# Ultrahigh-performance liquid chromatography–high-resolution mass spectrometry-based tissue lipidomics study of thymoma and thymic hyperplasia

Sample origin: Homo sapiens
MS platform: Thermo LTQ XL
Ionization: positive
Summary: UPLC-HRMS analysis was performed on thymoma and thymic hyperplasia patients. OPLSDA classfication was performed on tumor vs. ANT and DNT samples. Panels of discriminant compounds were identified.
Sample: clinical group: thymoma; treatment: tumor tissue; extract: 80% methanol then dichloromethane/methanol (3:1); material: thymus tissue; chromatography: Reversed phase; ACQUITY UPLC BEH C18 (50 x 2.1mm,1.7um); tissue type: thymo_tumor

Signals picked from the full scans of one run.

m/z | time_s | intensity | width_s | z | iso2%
158.117 | 35 | 1.8e4 | 8 | - | -
229.155 | 35 | 1.6e4 | 10 | - | -
126.102 | 36 | 1.5e5 | 7 | - | -
475.277 | 36 | 1.4e5 | 4 | - | -
106.049 | 36 | 6.5e4 | 7 | - | -
162.120 | 36 | 4.6e4 | 6 | - | -
130.049 | 36 | 3.6e4 | 9 | - | -
198.740 | 36 | 3.6e4 | 17 | - | -
124.922 | 36 | 2.8e4 | 5 | - | -
251.185 | 36 | 2.5e4 | 4 | - | -
162.124 | 36 | 2.3e4 | 8 | - | -
166.950 | 36 | 2.1e4 | 4 | - | -
163.110 | 36 | 2.1e4 | 10 | - | -
499.267 | 36 | 2.0e4 | 4 | - | -
516.329 | 36 | 1.9e4 | 8 | - | -
162.093 | 36 | 1.8e4 | 15 | - | -
139.049 | 36 | 1.8e4 | 7 | - | -
512.272 | 36 | 1.8e4 | 4 | - | -
228.195 | 36 | 1.7e4 | 6 | - | -
203.138 | 36 | 1.7e4 | 16 | - | -
475.284 | 37 | 3.3e4 | 5 | - | -
965.964 | 37 | 2.1e4 | 10 | - | -
546.302 | 37 | 1.6e4 | 5 | - | -
113.293 | 37 | 1.5e4 | 5 | - | -
660.443 | 38 | 6.6e4 | 6 | 1 | -
104.070 | 38 | 5.1e4 | 5 | - | -
818.406 | 38 | 2.8e4 | 4 | - | -
842.337 | 38 | 2.6e4 | 4 | - | -
527.300 | 38 | 2.6e4 | 11 | - | -
356.254 | 38 | 2.5e4 | 4 | - | -
660.455 | 38 | 2.3e4 | 7 | - | -
171.149 | 38 | 1.5e4 | 11 | - | -
133.096 | 38 | 1.4e4 | 10 | - | -
437.191 | 39 | 6.3e4 | 5 | - | -
151.035 | 39 | 5.7e4 | 11 | - | -
189.097 | 39 | 3.7e4 | 11 | - | -
710.457 | 39 | 3.6e4 | 4 | - | -
133.060 | 39 | 3.5e4 | 9 | - | -
518.323 | 39 | 3.4e4 | 7 | - | -
618.323 | 39 | 3.2e4 | 7 | 1 | -
870.366 | 39 | 3.2e4 | 5 | - | -
400.280 | 39 | 2.9e4 | 4 | - | -
847.457 | 39 | 2.2e4 | 4 | - | -
162.102 | 39 | 2.2e4 | 13 | - | -
192.138 | 39 | 2.1e4 | 4 | - | -
770.454 | 39 | 2.0e4 | 4 | - | -
108.061 | 39 | 1.7e4 | 4 | - | -
134.044 | 40 | 6.2e4 | 5 | - | -
846.437 | 40 | 5.9e4 | 6 | 1 | -
488.297 | 40 | 5.5e4 | 8 | 1 | -
555.523 | 40 | 3.4e4 | 4 | - | -
406.351 | 40 | 3.2e4 | 5 | - | -
391.351 | 40 | 2.3e4 | 5 | - | -
732.500 | 40 | 2.3e4 | 4 | - | -
518.292 | 40 | 1.8e4 | 8 | - | -
198.749 | 40 | 1.7e4 | 16 | - | -
368.278 | 40 | 1.5e4 | 5 | - | -
221.060 | 40 | 1.4e4 | 9 | - | -
644.448 | 41 | 1.2e5 | 5 | 1 | -
275.269 | 41 | 6.4e4 | 5 | - | -
540.303 | 41 | 4.2e4 | 8 | 1 | -
244.263 | 41 | 2.7e4 | 4 | - | -
476.262 | 41 | 1.6e4 | 10 | - | -
432.248 | 41 | 8.1e4 | 7 | 1 | -
718.500 | 41 | 5.0e4 | 4 | 1 | -
156.076 | 41 | 3.3e4 | 12 | - | -
404.213 | 41 | 3.0e4 | 6 | - | -
246.151 | 41 | 2.8e4 | 6 | - | -
343.294 | 41 | 1.9e4 | 4 | - | -
352.193 | 41 | 1.8e4 | 4 | - | -
136.061 | 41 | 1.6e4 | 4 | - | -
275.258 | 41 | 1.5e4 | 4 | - | -
316.284 | 42 | 8.7e4 | 5 | 1 | -
288.289 | 42 | 4.3e4 | 5 | - | -
200.237 | 42 | 4.0e4 | 5 | - | -
256.263 | 43 | 1.1e5 | 4 | 1 | -
174.159 | 43 | 2.1e4 | 9 | - | -
113.107 | 43 | 2.0e4 | 13 | - | -
394.293 | 43 | 1.8e4 | 6 | - | -
616.173 | 44 | 9.3e4 | 4 | 1 | -
280.247 | 44 | 6.0e4 | 4 | - | -
370.293 | 44 | 5.4e4 | 6 | - | -
301.177 | 44 | 4.3e4 | 4 | - | -
260.168 | 44 | 1.6e4 | 4 | - | -
619.160 | 44 | 1.5e4 | 5 | - | -
414.318 | 44 | 1.4e4 | 4 | - | -
206.096 | 45 | 8.5e4 | 4 | - | -
396.309 | 45 | 5.8e4 | 5 | 1 | -
130.049 | 45 | 2.1e4 | 4 | - | -
617.185 | 45 | 2.0e4 | 4 | - | -
716.505 | 45 | 1.8e4 | 4 | - | -
396.314 | 45 | 1.7e4 | 4 | - | -
184.073 | 45 | 1.4e4 | 11 | - | -
678.208 | 45 | 1.4e4 | 5 | - | -
542.321 | 46 | 1.5e5 | 4 | 1 | -
638.326 | 46 | 1.2e5 | 4 | 1 | -
538.230 | 46 | 6.7e4 | 4 | - | -
570.279 | 46 | 3.6e4 | 4 | - | -
576.406 | 46 | 2.3e4 | 5 | - | -
314.341 | 46 | 2.3e4 | 4 | - | -
